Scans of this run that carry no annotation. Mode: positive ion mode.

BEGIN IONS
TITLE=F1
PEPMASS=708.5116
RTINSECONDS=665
439.202 165
440.207 52
495.266 891
496.269 280
497.274 37
551.329 999
552.332 368
553.337 73
607.391 975
608.394 423
609.398 84
663.454 824
664.456 439
665.459 85
END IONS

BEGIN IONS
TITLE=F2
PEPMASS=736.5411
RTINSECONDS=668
74.095 999
75.096 41
86.097 44
133.080 47
163.035 44
217.123 48
351.210 42
495.269 64
537.316 38
551.331 70
607.393 54
663.454 88
685.431 175
692.423 59
699.446 78
707.957 42
733.538 137
734.553 83
END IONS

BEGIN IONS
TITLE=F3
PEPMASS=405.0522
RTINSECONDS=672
185.040 330
219.003 246
220.997 81
229.099 28
250.976 48
252.969 40
261.072 123
283.261 34
296.039 99
298.039 54
328.015 868
330.013 345
405.055 999
END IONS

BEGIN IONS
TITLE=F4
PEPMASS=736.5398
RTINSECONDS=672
74.095 999
118.088 41
213.108 31
268.108 30
313.185 49
495.265 108
537.307 41
551.331 99
553.399 41
607.393 60
644.867 32
663.458 80
685.436 36
691.911 38
699.452 117
700.473 45
733.549 73
736.545 53
END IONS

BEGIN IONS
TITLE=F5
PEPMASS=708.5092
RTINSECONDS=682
175.031 32
184.073 229
439.204 214
495.265 992
551.328 999
607.391 966
608.393 435
609.395 78
663.453 811
664.454 479
665.463 155
705.478 68
706.527 43
708.514 46
END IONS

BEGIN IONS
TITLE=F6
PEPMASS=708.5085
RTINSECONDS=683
133.086 42
184.074 237
363.186 34
383.135 53
439.203 117
495.267 790
496.268 268
551.328 796
553.344 90
607.390 999
663.454 729
705.509 55
706.157 35
706.527 35
END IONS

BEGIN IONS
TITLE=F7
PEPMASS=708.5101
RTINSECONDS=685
80.946 36
184.072 230
237.110 39
383.138 108
439.202 316
495.265 939
551.328 999
607.390 907
609.394 59
663.455 662
705.505 62
706.145 32
706.501 59
END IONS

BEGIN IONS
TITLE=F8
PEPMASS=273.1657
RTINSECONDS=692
83.084 65
111.118 48
123.079 29
135.001 56
148.053 34
175.062 53
179.086 27
184.890 35
202.086 40
213.216 44
224.105 28
231.127 26
233.131 44
254.250 83
270.179 29
271.149 60
271.317 33
273.166 999
END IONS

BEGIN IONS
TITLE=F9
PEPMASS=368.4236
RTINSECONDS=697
80.947 24
82.949 21
95.085 28
97.102 21
105.066 19
159.066 18
164.930 18
185.041 384
216.006 26
230.248 16
261.073 66
263.083 70
283.267 28
294.054 535
309.157 17
324.326 165
368.426 999
END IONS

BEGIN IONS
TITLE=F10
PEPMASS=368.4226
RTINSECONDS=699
60.080 21
72.043 19
101.058 15
184.034 44
185.041 266
217.014 41
229.103 20
262.080 72
269.304 16
283.266 20
294.052 504
311.292 22
324.327 82
365.211 25
368.425 999
END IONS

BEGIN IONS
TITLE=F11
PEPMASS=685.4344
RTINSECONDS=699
85.065 42
98.032 50
113.128 49
133.087 93
171.135 46
193.148 42
221.087 58
310.165 45
319.303 45
381.136 52
387.238 46
441.214 42
496.269 43
608.389 70
664.450 89
683.434 61
683.670 45
685.434 999
END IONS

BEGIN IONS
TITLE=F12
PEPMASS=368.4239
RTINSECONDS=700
60.077 31
95.084 39
106.083 17
115.075 20
121.100 21
125.023 18
185.041 285
262.082 70
294.053 540
324.325 109
368.425 999
END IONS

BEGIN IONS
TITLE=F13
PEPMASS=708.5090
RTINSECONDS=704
121.059 64
144.079 71
166.084 75
184.073 349
210.122 72
297.244 56
311.297 65
406.717 56
439.201 80
495.264 740
551.326 867
552.333 403
607.390 857
663.456 999
664.454 356
680.361 71
704.890 67
705.511 155
END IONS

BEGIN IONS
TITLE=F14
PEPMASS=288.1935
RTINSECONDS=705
80.949 58
109.064 26
116.080 30
131.047 30
146.061 106
159.068 56
174.055 50
175.063 608
176.067 147
186.054 332
188.071 138
202.088 54
215.091 42
216.005 48
230.868 33
286.181 157
286.307 44
288.195 999
END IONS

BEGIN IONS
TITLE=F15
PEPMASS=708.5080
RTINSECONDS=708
97.064 77
115.073 81
140.959 80
184.072 703
248.135 75
280.890 77
326.795 71
375.211 85
439.201 177
495.268 943
551.329 999
607.395 881
663.450 931
704.705 103
705.427 110
706.136 134
706.384 110
706.542 103
END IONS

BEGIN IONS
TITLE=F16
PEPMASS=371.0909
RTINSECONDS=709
185.041 283
186.047 103
217.013 60
262.084 93
294.054 584
296.050 89
324.328 131
368.425 999
369.429 271
371.092 443
END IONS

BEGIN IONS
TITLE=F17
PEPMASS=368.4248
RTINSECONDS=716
88.076 19
184.033 66
185.041 279
229.103 23
240.267 17
262.083 40
294.053 565
324.330 156
368.425 999
END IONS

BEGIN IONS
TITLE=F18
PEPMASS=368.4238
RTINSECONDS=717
60.078 21
81.068 16
96.918 15
133.099 16
152.064 34
166.127 17
184.033 51
185.041 247
217.014 58
228.092 28
262.083 77
268.259 37
283.261 33
294.054 470
295.057 97
310.307 15
324.326 109
368.426 999
END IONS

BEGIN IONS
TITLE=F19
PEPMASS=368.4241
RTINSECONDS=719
86.095 17
109.098 26
133.061 17
152.061 23
185.042 321
216.009 26
230.107 25
262.080 79
282.280 17
294.052 508
295.058 109
311.267 16
324.327 52
327.333 16
368.425 999
END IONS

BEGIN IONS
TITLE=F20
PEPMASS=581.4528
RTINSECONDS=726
281.294 188
282.279 425
283.281 87
299.306 257
301.214 999
302.217 203
303.224 55
418.251 30
474.315 121
530.373 56
537.535 139
578.664 132
579.662 67
581.455 128
END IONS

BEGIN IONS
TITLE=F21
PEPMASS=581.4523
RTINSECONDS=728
282.280 999
283.283 183
299.305 402
301.215 826
302.217 186
418.254 58
474.312 179
530.375 61
537.310 72
537.536 214
538.538 83
578.660 155
579.663 65
581.455 110
END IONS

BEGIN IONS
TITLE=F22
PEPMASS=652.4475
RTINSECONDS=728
105.068 35
327.077 54
397.158 134
398.158 31
467.233 316
468.236 40
537.313 999
538.315 399
539.320 84
607.390 572
608.410 229
609.416 106
END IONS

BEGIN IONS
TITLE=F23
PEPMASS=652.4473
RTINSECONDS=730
327.080 42
397.156 112
467.236 265
468.238 89
537.313 999
538.316 316
539.320 65
607.391 363
608.408 192
609.421 70
END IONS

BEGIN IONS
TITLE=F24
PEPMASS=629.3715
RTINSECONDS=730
96.919 13
211.089 17
269.244 11
284.264 17
328.077 15
398.156 11
418.249 52
468.239 16
474.314 172
530.377 130
532.380 21
538.316 48
576.499 15
586.438 190
587.437 49
609.391 25
626.535 13
629.373 999
END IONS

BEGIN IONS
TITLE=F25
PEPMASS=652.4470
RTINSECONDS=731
321.124 48
397.156 111
467.234 290
468.235 89
537.312 999
538.315 340
607.393 417
608.391 222
609.410 54
END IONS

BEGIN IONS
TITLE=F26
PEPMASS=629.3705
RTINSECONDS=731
89.057 26
105.070 21
123.115 20
135.973 19
283.263 19
328.085 22
355.064 18
418.250 40
467.228 34
469.242 32
474.311 145
530.376 81
538.315 95
576.495 35
586.436 114
587.440 44
608.379 32
629.373 999
END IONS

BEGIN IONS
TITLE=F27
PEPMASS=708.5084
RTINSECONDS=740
109.102 54
133.088 83
141.129 54
149.095 80
184.073 183
215.144 53
385.177 58
439.206 271
495.263 860
551.329 999
577.507 83
607.390 752
621.420 65
642.450 55
663.451 804
665.460 85
705.480 102
705.632 77
END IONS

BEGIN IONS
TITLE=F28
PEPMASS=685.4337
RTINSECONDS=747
89.056 51
133.085 138
188.099 53
205.081 52
221.089 60
230.147 41
236.166 39
311.301 72
325.308 44
383.141 52
419.251 42
496.266 83
552.339 52
569.867 48
641.832 44
681.864 43
682.570 114
685.438 999
END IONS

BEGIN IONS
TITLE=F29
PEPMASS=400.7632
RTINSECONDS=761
117.957 49
184.073 999
225.065 33
256.026 32
258.010 36
283.262 35
293.151 152
294.151 125
296.294 56
300.162 52
301.163 47
329.980 47
370.242 37
371.244 181
371.745 112
372.247 45
373.741 43
381.254 42
END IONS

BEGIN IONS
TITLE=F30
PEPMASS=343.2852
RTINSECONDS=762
133.929 999
134.925 125
135.926 375
174.957 168
176.952 130
184.071 228
201.889 98
217.861 97
226.871 168
240.232 158
242.825 138
261.893 121
264.269 228
267.903 95
296.293 217
340.393 679
341.266 119
341.398 433
END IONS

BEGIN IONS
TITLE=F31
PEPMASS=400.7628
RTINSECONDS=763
117.959 47
184.073 999
185.077 82
286.141 37
293.151 133
294.152 108
295.159 58
296.296 65
300.160 54
371.245 146
372.246 79
END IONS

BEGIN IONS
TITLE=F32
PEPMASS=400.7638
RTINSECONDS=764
117.960 42
119.954 36
184.073 999
222.041 37
236.059 40
250.074 33
264.271 39
293.151 248
294.152 125
296.297 58
300.160 85
328.015 63
349.985 55
371.244 261
END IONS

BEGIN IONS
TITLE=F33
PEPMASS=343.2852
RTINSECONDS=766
85.097 114
115.963 119
133.929 999
135.924 528
136.927 104
174.955 452
176.949 288
177.953 96
187.987 96
226.871 205
228.875 120
243.892 111
246.861 160
264.265 110
267.901 345
268.899 88
340.392 490
341.397 114
END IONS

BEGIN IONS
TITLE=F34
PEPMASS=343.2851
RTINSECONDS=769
99.116 43
131.928 295
133.929 999
134.932 47
135.926 528
151.939 57
172.957 154
174.956 268
176.953 141
184.860 67
202.873 45
212.857 69
226.873 152
244.881 102
264.272 61
267.894 78
269.903 75
340.394 152
END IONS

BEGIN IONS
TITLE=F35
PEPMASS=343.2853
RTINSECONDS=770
91.903 61
126.968 86
131.928 904
133.928 999
135.928 241
137.925 72
149.941 77
171.959 114
172.955 370
174.955 340
176.954 332
178.949 83
184.072 125
212.855 85
226.875 176
244.863 139
267.900 183
340.395 163
END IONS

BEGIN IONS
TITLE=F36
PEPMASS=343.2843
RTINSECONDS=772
109.105 90
119.953 101
131.929 902
133.928 999
137.923 118
139.988 98
145.953 97
172.955 486
174.955 243
176.953 347
226.871 280
228.877 98
241.230 104
244.860 226
261.946 119
264.268 229
267.900 150
340.385 187
END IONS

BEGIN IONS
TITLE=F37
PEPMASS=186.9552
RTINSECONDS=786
84.959 502
97.968 999
98.961 162
99.967 207
100.956 241
101.964 161
105.962 247
126.966 699
127.975 263
128.962 272
137.963 160
141.957 303
142.961 251
143.957 128
143.996 350
145.927 131
149.939 649
150.937 142
END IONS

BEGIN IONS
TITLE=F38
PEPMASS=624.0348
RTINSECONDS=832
477.990 42
540.005 109
558.017 38
622.029 999
END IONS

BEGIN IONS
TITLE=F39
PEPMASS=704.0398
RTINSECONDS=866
112.053 70
260.970 74
335.292 60
359.212 52
453.367 57
482.055 59
521.482 63
540.000 108
581.739 71
593.829 82
609.832 74
644.010 999
645.011 175
END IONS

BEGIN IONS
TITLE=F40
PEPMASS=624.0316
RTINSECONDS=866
477.987 45
540.006 104
558.014 33
622.029 999
END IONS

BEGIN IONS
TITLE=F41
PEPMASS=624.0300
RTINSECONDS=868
393.970 33
477.989 40
540.006 120
558.017 33
622.029 999
624.033 33
END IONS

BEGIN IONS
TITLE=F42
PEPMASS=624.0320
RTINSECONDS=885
477.990 32
540.006 115
622.029 999
END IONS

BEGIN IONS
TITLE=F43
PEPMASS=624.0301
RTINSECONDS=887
477.990 36
540.005 112
558.017 40
622.029 999
END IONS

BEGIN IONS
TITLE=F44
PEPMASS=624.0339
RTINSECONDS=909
477.988 37
540.005 107
558.016 34
622.030 999
END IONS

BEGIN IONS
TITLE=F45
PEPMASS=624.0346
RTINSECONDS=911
477.988 33
540.004 103
558.016 39
622.029 999
END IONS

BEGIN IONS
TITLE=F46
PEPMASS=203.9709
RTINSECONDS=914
84.958 340
100.941 91
105.069 76
115.978 999
116.975 84
118.979 68
127.971 67
131.974 138
137.962 76
141.965 156
143.996 377
145.929 212
147.028 134
148.980 84
149.944 80
159.968 369
163.944 92
171.062 83
END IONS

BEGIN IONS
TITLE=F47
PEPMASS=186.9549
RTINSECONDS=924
84.958 320
86.017 79
89.938 93
97.967 999
100.934 220
105.028 118
113.963 74
116.948 67
118.966 60
126.965 195
128.936 111
141.958 257
143.962 77
149.022 82
166.961 82
END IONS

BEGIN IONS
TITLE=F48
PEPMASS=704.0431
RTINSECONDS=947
241.078 74
383.899 55
390.152 55
463.802 51
524.178 55
582.024 57
622.023 120
644.006 999
645.013 213
END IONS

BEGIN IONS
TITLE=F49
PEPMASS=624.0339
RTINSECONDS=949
477.986 38
540.005 110
558.017 35
622.029 999
END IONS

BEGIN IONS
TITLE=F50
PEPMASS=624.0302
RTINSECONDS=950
477.987 46
540.006 102
558.015 34
622.030 999
END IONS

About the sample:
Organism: Pseudomonas aeruginosa
Mass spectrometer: impact
Study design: Pseudomonas aeruginosa PAO1 was grown statically for 72 h in synthetic cystic fibrosis sputum medium (SCFM1) with or without 0.5% porcine gastric mucin. The study asks how mucin changes secondary metabolite production, including siderophores. Uninoculated medium controls and standard mixes were also run.
Medium: SCFM1 with 0.5% porcine gastric mucin
Strain: PAO1
Time: 72 h
Study: Porcine Gastric Mucin Impacts Pseudomonas aeruginosa Chemotype
Repository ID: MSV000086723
